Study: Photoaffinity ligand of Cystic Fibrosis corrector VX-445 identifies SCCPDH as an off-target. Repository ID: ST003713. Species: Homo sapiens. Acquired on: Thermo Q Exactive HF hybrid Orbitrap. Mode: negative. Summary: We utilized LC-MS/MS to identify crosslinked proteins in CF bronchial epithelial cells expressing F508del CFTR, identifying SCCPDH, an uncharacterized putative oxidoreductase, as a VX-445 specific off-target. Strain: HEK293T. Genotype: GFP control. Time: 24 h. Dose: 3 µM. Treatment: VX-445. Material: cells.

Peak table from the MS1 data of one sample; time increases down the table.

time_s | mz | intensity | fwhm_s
86 | 200.129 | 2.6e4 | 3
86 | 203.092 | 2.2e4 | 7
86 | 92.996 | 1.1e5 | 25
86 | 259.119 | 8.5e4 | 12
86 | 229.108 | 3.8e4 | 7
86 | 225.007 | 3.3e4 | 2
86 | 482.176 | 2.7e4 | 3
86 | 269.131 | 2.4e4 | 3
87 | 157.872 | 3.7e4 | 4
87 | 563.016 | 2.7e4 | 6
87 | 155.873 | 1.1e5 | 5
87 | 802.563 | 6.0e4 | 5
87 | 127.076 | 2.8e4 | 7
87 | 495.029 | 4.0e4 | 5
87 | 261.134 | 4.0e4 | 4
87 | 750.530 | 3.4e4 | 3
87 | 409.272 | 3.1e4 | 3
87 | 466.997 | 3.1e4 | 5
87 | 401.106 | 2.4e4 | 3
87 | 559.041 | 2.3e4 | 13
87 | 559.005 | 2.3e4 | 6
88 | 594.342 | 6.6e4 | 3
88 | 371.059 | 5.8e4 | 3
88 | 499.004 | 3.1e4 | 7
88 | 541.014 | 2.4e4 | 6
88 | 776.546 | 1.2e5 | 4
88 | 478.294 | 5.0e4 | 3
88 | 483.152 | 4.7e4 | 3
88 | 171.066 | 4.7e4 | 9
88 | 409.236 | 3.6e4 | 3
88 | 530.289 | 3.3e4 | 3
88 | 798.610 | 3.2e4 | 4
88 | 434.991 | 3.1e4 | 4
88 | 531.010 | 3.0e4 | 7
88 | 747.568 | 2.8e4 | 4
88 | 373.112 | 2.7e4 | 3
88 | 511.183 | 2.6e4 | 3
88 | 526.352 | 2.5e4 | 2
88 | 523.023 | 2.2e4 | 8
88 | 248.080 | 2.3e5 | 4
88 | 506.289 | 1.9e5 | 3
88 | 540.331 | 1.0e5 | 3
88 | 566.347 | 8.5e4 | 3
88 | 528.273 | 8.1e4 | 3
88 | 199.170 | 7.4e4 | 3
88 | 552.274 | 5.5e4 | 3
88 | 364.995 | 4.6e4 | 3
88 | 538.315 | 4.4e4 | 3
88 | 93.034 | 4.2e4 | 10
88 | 513.019 | 3.9e4 | 12
88 | 241.072 | 3.7e4 | 4
88 | 491.017 | 3.3e4 | 4
88 | 554.289 | 3.3e4 | 3
88 | 287.084 | 3.2e4 | 3
88 | 566.311 | 3.2e4 | 3
88 | 527.035 | 2.6e4 | 13
88 | 411.010 | 2.6e4 | 19
88 | 285.126 | 2.5e4 | 2
88 | 173.046 | 2.4e4 | 3
88 | 534.320 | 2.4e4 | 3
88 | 694.431 | 2.4e4 | 3
88 | 248.960 | 2.3e4 | 2
88 | 465.001 | 2.2e4 | 9
88 | 485.338 | 2.0e5 | 3
88 | 572.385 | 7.7e4 | 3
88 | 431.016 | 7.6e4 | 4
88 | 509.288 | 7.2e4 | 3
88 | 186.113 | 6.3e4 | 4
88 | 478.258 | 5.6e4 | 3
88 | 714.510 | 3.5e4 | 4
88 | 568.326 | 3.1e4 | 3
88 | 452.279 | 3.1e4 | 3
88 | 545.025 | 3.0e4 | 13
88 | 477.038 | 3.0e4 | 4
88 | 395.257 | 2.7e4 | 4
88 | 249.078 | 2.7e4 | 2
88 | 147.121 | 2.5e4 | 3
88 | 412.989 | 2.4e4 | 3
88 | 309.101 | 2.3e4 | 3
88 | 220.987 | 2.3e4 | 5
89 | 207.012 | 9.4e4 | 3
89 | 391.289 | 8.2e4 | 3
89 | 449.007 | 5.8e4 | 4
89 | 226.978 | 5.7e4 | 2
89 | 384.994 | 5.6e4 | 4
89 | 463.022 | 5.5e4 | 5
89 | 413.025 | 5.2e4 | 5
89 | 481.013 | 4.8e4 | 4
89 | 459.011 | 4.0e4 | 3
89 | 226.801 | 3.9e4 | 3
89 | 441.020 | 3.3e4 | 3
89 | 301.121 | 3.0e4 | 3
89 | 362.993 | 3.0e4 | 3
89 | 210.884 | 2.9e4 | 2
89 | 346.997 | 2.7e4 | 4
89 | 461.007 | 2.7e4 | 7
89 | 224.803 | 7.5e4 | 3
89 | 417.000 | 6.4e4 | 4
89 | 349.013 | 5.5e4 | 12
89 | 115.039 | 4.6e4 | 8
89 | 394.999 | 3.7e4 | 4
89 | 136.862 | 3.5e4 | 3
89 | 477.002 | 3.1e4 | 4
89 | 509.008 | 3.1e4 | 5
89 | 123.901 | 2.8e4 | 3
89 | 273.098 | 2.4e4 | 6
89 | 350.991 | 2.2e4 | 6
89 | 399.010 | 8.4e4 | 4
89 | 126.904 | 6.3e4 | 7
89 | 115.076 | 4.1e4 | 5
89 | 445.032 | 4.0e4 | 4
89 | 427.005 | 3.7e4 | 4
89 | 409.014 | 3.0e4 | 4
89 | 415.005 | 2.6e4 | 4
89 | 397.013 | 2.5e4 | 6
89 | 377.008 | 2.2e4 | 5
89 | 329.190 | 2.2e4 | 3
89 | 427.041 | 2.2e4 | 6
89 | 367.003 | 7.4e4 | 5
89 | 381.019 | 6.2e4 | 4
89 | 106.041 | 5.1e4 | 1
89 | 171.011 | 4.7e4 | 3
89 | 199.007 | 3.4e4 | 4
89 | 363.029 | 3.0e4 | 4
89 | 444.996 | 2.9e4 | 4
89 | 382.999 | 2.9e4 | 4
89 | 597.306 | 2.6e4 | 4
89 | 473.026 | 2.5e4 | 5
90 | 159.066 | 1.6e5 | 6
90 | 307.112 | 6.8e4 | 4
90 | 599.321 | 6.5e4 | 4
90 | 524.300 | 4.9e4 | 4
90 | 379.003 | 2.9e4 | 4
90 | 137.024 | 1.2e5 | 11
90 | 302.991 | 2.6e4 | 6
90 | 395.035 | 2.3e4 | 8
90 | 334.998 | 4.4e4 | 9
90 | 127.000 | 2.8e4 | 7
91 | 173.926 | 3.6e4 | 12
93 | 201.076 | 6.7e4 | 11
93 | 140.985 | 2.5e4 | 7
94 | 165.019 | 1.0e5 | 12
94 | 160.841 | 5.8e4 | 6
94 | 162.838 | 5.3e4 | 5
94 | 145.086 | 2.4e4 | 16
95 | 106.041 | 1.7e5 | 1
95 | 145.050 | 1.6e5 | 6
95 | 143.071 | 8.4e4 | 7
96 | 121.029 | 3.9e4 | 13
96 | 157.050 | 2.9e4 | 7
97 | 100.933 | 9.0e4 | 25
98 | 209.045 | 2.6e4 | 5
99 | 117.055 | 1.9e5 | 5
99 | 109.040 | 3.0e4 | 11
100 | 186.998 | 3.4e4 | 28
100 | 241.989 | 3.2e4 | 3
100 | 451.039 | 3.1e4 | 33
100 | 385.010 | 2.8e4 | 18
100 | 289.012 | 2.5e4 | 27
100 | 212.997 | 2.2e4 | 7
100 | 551.033 | 2.2e4 | 31
100 | 101.024 | 1.7e5 | 4
100 | 131.071 | 1.6e5 | 9
100 | 830.594 | 8.2e4 | 11
100 | 798.610 | 3.0e4 | 10
100 | 387.026 | 4.1e4 | 30
100 | 160.069 | 3.9e4 | 4
100 | 790.599 | 3.5e4 | 13
101 | 805.581 | 7.7e4 | 11
101 | 451.002 | 3.3e4 | 32
101 | 365.024 | 2.5e4 | 14
101 | 245.103 | 1.6e5 | 6
101 | 437.023 | 4.0e4 | 13
101 | 405.016 | 4.7e4 | 34
101 | 743.544 | 3.5e4 | 6
101 | 305.023 | 4.0e4 | 22
101 | 337.029 | 3.5e4 | 27
102 | 273.017 | 5.2e4 | 26
102 | 164.035 | 4.8e4 | 5
102 | 276.991 | 3.9e4 | 30
102 | 165.055 | 5.7e4 | 6
102 | 419.032 | 3.0e4 | 21
102 | 473.004 | 2.6e4 | 29
102 | 333.018 | 3.7e4 | 18
102 | 331.002 | 2.6e4 | 37
103 | 259.001 | 7.5e4 | 26
103 | 355.020 | 6.4e4 | 27
103 | 241.010 | 5.8e4 | 24
103 | 465.018 | 4.1e4 | 30
103 | 389.005 | 3.1e4 | 33
103 | 71.014 | 3.1e4 | 5
103 | 386.990 | 2.5e4 | 27
103 | 449.023 | 2.4e4 | 20
103 | 106.041 | 2.0e5 | 2
103 | 804.578 | 1.7e5 | 12
103 | 73.029 | 9.0e4 | 3
103 | 742.541 | 7.0e4 | 7
103 | 716.525 | 6.4e4 | 7
103 | 797.606 | 6.2e4 | 10
103 | 831.597 | 4.1e4 | 11
